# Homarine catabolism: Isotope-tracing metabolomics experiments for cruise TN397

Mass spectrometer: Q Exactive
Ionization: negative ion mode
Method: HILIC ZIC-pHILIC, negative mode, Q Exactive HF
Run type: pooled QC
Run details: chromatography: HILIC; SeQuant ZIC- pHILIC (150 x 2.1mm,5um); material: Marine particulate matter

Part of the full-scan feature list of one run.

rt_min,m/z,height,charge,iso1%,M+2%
17.91,153.030,5.4e4,-,-,-
17.91,156.942,4.4e4,-,-,-
17.93,66.017,5.7e4,-,-,-
17.93,61.008,4.5e4,-,-,-
17.97,172.976,9.8e4,-,-,-
17.97,256.947,5.0e4,-,-,-
17.97,227.058,4.5e4,-,-,-
18.02,114.019,2.2e5,-,-,-
18.03,137.071,4.6e4,-,-,-
18.05,150.959,5.0e4,-,-,-
18.06,136.939,2.0e5,-,-,-
18.06,134.894,1.0e5,-,-,-
18.06,200.094,9.2e4,-,-,-
18.06,117.045,6.4e4,-,-,-
18.06,241.084,6.0e4,-,-,-
18.06,178.073,5.0e4,-,-,-
18.06,61.009,4.4e4,-,-,-
18.08,130.040,5.2e5,-,-,-
18.08,139.050,1.5e5,-,-,-
18.08,180.077,5.1e4,-,-,-
18.08,123.038,5.1e4,-,-,-
18.10,97.040,4.2e5,-,-,-
18.10,160.062,1.1e5,-,-,-
18.10,211.073,6.1e4,-,-,-
18.10,149.962,5.6e4,-,-,-
18.10,80.011,5.2e4,-,-,-
18.10,239.106,4.6e4,-,-,-
18.11,76.987,4.8e5,-,-,-
18.11,84.019,2.1e5,-,-,-
18.11,137.035,2.1e5,-,-,-
18.11,76.003,2.1e5,-,-,-
18.11,96.008,1.6e5,-,-,-
18.11,96.019,9.3e4,-,-,-
18.11,109.051,4.9e4,-,-,-
18.11,263.912,4.4e4,-,-,-
18.13,243.100,4.5e4,-,-,-
18.14,61.036,9.5e4,-,-,-
18.16,61.002,1.3e5,-,-,-
18.16,177.041,8.1e4,-,-,-
18.16,153.066,4.4e4,-,-,-
18.17,140.965,1.1e5,-,-,-
18.17,157.011,5.9e4,-,-,-
18.17,162.030,5.2e4,-,-,-
18.19,86.024,5.2e5,-,-,-
18.19,91.021,1.9e5,-,-,-
18.19,61.027,7.6e4,-,-,-
18.19,176.057,6.3e4,-,-,-
18.19,147.056,6.2e4,-,-,-
18.19,185.046,5.7e4,-,-,-
18.19,119.048,5.1e4,-,-,-
18.20,147.067,3.2e5,-,-,-
18.20,210.078,9.1e4,-,-,-
18.20,225.089,7.5e4,-,-,-
18.20,112.051,5.9e4,-,-,-
18.20,132.039,4.9e4,-,-,-
18.20,61.222,4.8e4,-,-,-
18.22,136.939,1.3e5,-,-,-
18.22,80.024,7.1e4,-,-,-
18.22,199.062,6.3e4,-,-,-
18.22,85.003,5.9e4,-,-,-
18.22,141.066,5.9e4,-,-,-
18.22,146.046,5.6e4,-,-,-
18.22,178.073,5.4e4,-,-,-
18.22,229.084,4.5e4,-,-,-
18.23,102.988,6.3e4,-,-,-
18.25,214.079,4.4e4,-,-,-
18.25,153.030,4.2e4,-,-,-
18.27,255.100,4.7e4,-,-,-
18.27,172.070,4.5e4,-,-,-
18.27,167.057,4.3e4,-,-,-
18.27,188.094,4.3e4,-,-,-
18.30,119.060,1.0e5,-,-,-
18.31,61.002,1.5e5,-,-,-
18.31,203.057,4.3e4,-,-,-
18.33,61.011,4.4e4,-,-,-
18.36,134.894,5.4e4,-,-,-
18.36,155.036,4.5e4,-,-,-
18.39,61.026,6.4e4,-,-,-
18.39,162.030,5.7e4,-,-,-
18.39,109.941,4.8e4,-,-,-
18.40,171.138,4.3e4,-,-,-
18.42,164.057,4.4e4,-,-,-
18.44,213.089,6.4e4,-,-,-
18.44,168.041,5.4e4,-,-,-
18.44,123.030,5.3e4,-,-,-
18.44,99.008,4.6e4,-,-,-
18.44,207.953,4.5e4,-,-,-
18.45,66.017,5.3e4,-,-,-
18.47,91.021,2.0e5,-,-,-
18.47,214.081,5.9e4,-,-,-
18.48,61.004,9.6e4,-,-,-
18.50,136.939,5.9e4,-,-,-
18.50,156.942,4.6e4,-,-,-
18.51,215.010,4.4e4,-,-,-
18.53,68.024,6.6e4,-,-,-
18.54,230.105,5.3e4,-,-,-
18.54,182.056,4.8e4,-,-,-
18.54,83.032,4.6e4,-,-,-
18.56,132.039,5.3e4,-,-,-
18.56,155.045,4.6e4,-,-,-
18.57,136.014,4.7e4,-,-,-
18.59,119.035,6.3e4,-,-,-
18.59,122.071,6.0e4,-,-,-
18.59,219.089,4.2e4,-,-,-
18.61,203.057,5.9e4,-,-,-
18.61,155.035,5.3e4,-,-,-
18.61,121.059,4.8e4,-,-,-
18.61,162.030,4.6e4,-,-,-
18.62,172.070,4.2e4,-,-,-
18.64,170.046,5.4e4,-,-,-
18.64,149.962,5.0e4,-,-,-
18.64,256.947,4.8e4,-,-,-
18.65,82.960,6.7e4,-,-,-
18.65,150.959,5.8e4,-,-,-
18.67,213.074,6.2e4,-,-,-
18.68,61.027,8.2e4,-,-,-
18.70,61.043,4.9e4,-,-,-
18.73,107.037,7.0e4,-,-,-
18.76,61.010,4.8e4,-,-,-
18.79,138.931,2.2e5,-,-,-
18.79,318.852,4.9e4,-,-,-
18.81,158.925,5.0e5,-,-,-
18.81,61.004,7.4e4,-,-,-
18.81,260.861,7.4e4,-,-,-
18.82,78.958,1.6e5,-,-,-
18.82,167.927,6.1e4,-,-,-
18.84,61.037,7.0e4,-,-,-
18.84,123.030,5.8e4,-,-,-
18.84,132.039,5.2e4,-,-,-
18.85,134.894,5.6e4,-,-,-
18.85,93.000,4.3e4,-,-,-
18.88,113.035,2.1e5,-,-,-
18.88,102.019,5.1e4,-,-,-
18.88,114.055,4.8e4,-,-,-
18.88,153.030,4.7e4,-,-,-
18.88,174.041,4.3e4,-,-,-
18.90,104.024,1.4e5,-,-,-
18.91,172.007,4.3e4,-,-,-
18.93,94.963,5.4e4,-,-,-
18.93,92.026,5.1e4,-,-,-
18.93,167.057,5.0e4,-,-,-
18.93,66.017,4.9e4,-,-,-
18.93,123.038,4.9e4,-,-,-
18.95,61.027,8.4e4,-,-,-
18.96,213.089,5.0e4,-,-,-
18.96,126.019,4.6e4,-,-,-
18.98,185.046,4.9e4,-,-,-
18.99,94.029,1.9e5,-,-,-
18.99,255.100,4.2e4,-,-,-
19.01,85.003,5.8e4,-,-,-
19.01,199.073,5.0e4,-,-,-
19.01,92.013,4.8e4,-,-,-
19.02,139.050,1.2e5,-,-,-
19.02,158.046,1.0e5,-,-,-
19.02,61.027,8.3e4,-,-,-
19.02,61.043,4.9e4,-,-,-
19.04,93.020,5.7e4,-,-,-
19.04,164.065,4.9e4,-,-,-
19.05,107.024,5.1e5,-,-,-
19.05,138.066,3.0e5,-,-,-
19.05,147.067,2.8e5,-,-,-
19.05,116.024,2.1e5,-,-,-
19.05,172.051,7.5e4,-,-,-
19.05,170.047,5.5e4,-,-,-
19.05,218.104,4.6e4,-,-,-
19.05,219.089,4.3e4,-,-,-
19.05,124.014,4.3e4,-,-,-
19.05,239.106,4.2e4,-,-,-
19.08,117.020,1.1e5,-,-,-
19.08,162.030,5.1e4,-,-,-
19.12,156.942,4.7e4,-,-,-
19.12,215.010,4.3e4,-,-,-
19.13,68.024,5.3e4,-,-,-
19.13,83.032,4.4e4,-,-,-
19.15,135.038,5.1e4,-,-,-
19.15,136.014,4.2e4,-,-,-
19.16,61.005,1.1e5,-,-,-
19.16,112.003,4.8e4,-,-,-
19.16,229.084,4.8e4,-,-,-
19.16,127.014,4.6e4,-,-,-
19.20,93.000,4.9e4,-,-,-
19.21,61.001,3.4e5,-,-,-
19.21,61.027,7.8e4,-,-,-
19.21,208.950,4.5e4,-,-,-
19.21,188.094,4.4e4,-,-,-
19.24,168.041,4.4e4,-,-,-
19.26,61.010,4.5e4,-,-,-
19.29,199.073,4.3e4,-,-,-
19.30,147.056,6.4e4,-,-,-
19.30,207.088,5.2e4,-,-,-
19.30,168.077,4.4e4,-,-,-
19.32,203.057,6.6e4,-,-,-
19.32,157.011,5.6e4,-,-,-
19.32,230.105,5.2e4,-,-,-
19.32,170.047,4.9e4,-,-,-
19.32,242.105,4.5e4,-,-,-
19.33,101.023,1.7e5,-,-,-
19.33,213.074,5.7e4,-,-,-
19.33,227.084,4.3e4,-,-,-
19.43,156.041,4.2e4,-,-,-
